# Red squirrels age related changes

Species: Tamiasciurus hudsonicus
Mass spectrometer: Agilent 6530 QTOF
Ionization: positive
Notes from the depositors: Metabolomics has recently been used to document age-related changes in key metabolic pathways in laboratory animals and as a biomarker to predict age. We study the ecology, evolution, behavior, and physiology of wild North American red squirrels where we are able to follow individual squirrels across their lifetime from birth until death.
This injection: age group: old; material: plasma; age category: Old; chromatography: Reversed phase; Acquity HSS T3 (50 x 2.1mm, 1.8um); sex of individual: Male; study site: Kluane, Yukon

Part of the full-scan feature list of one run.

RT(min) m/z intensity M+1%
19.54 754.053 3.2e3 -
19.55 968.934 1.1e4 -
19.55 968.792 5.9e3 -
19.55 848.565 4.3e3 -
19.55 413.268 3.9e3 40
19.55 143.961 9.5e3 -
19.55 848.442 6.2e3 -
19.57 512.335 1.6e4 27
19.57 534.316 7.4e3 30
19.59 338.266 5.7e3 -
19.60 321.207 5.3e3 -
19.60 140.994 3.3e3 -
19.61 289.178 6.6e3 -
19.61 458.348 5.4e3 34
19.61 527.333 4.1e3 35
19.61 971.509 3.4e3 -
19.62 339.251 1.1e4 26
19.62 289.180 6.6e3 -
19.62 249.184 3.1e3 -
19.63 263.165 1.1e4 22
19.63 231.138 7.3e3 19
19.63 295.209 4.6e3 -
19.63 971.082 4.3e3 -
19.63 299.257 3.1e3 -
19.64 798.221 1.4e4 -
19.64 536.332 5.7e3 34
19.65 892.005 1.1e4 -
19.65 333.205 8.5e3 23
19.65 758.356 1.1e4 -
19.65 798.971 3.5e3 -
19.66 842.505 1.2e4 -
19.66 411.272 5.1e3 -
19.68 983.682 8.7e3 69
19.68 435.200 6.6e3 28
19.68 565.306 5.2e3 47
19.71 259.205 3.4e3 -
19.71 366.150 3.4e3 -
19.71 697.966 3.1e3 -
19.72 176.097 1.2e4 24
19.72 351.189 1.1e4 -
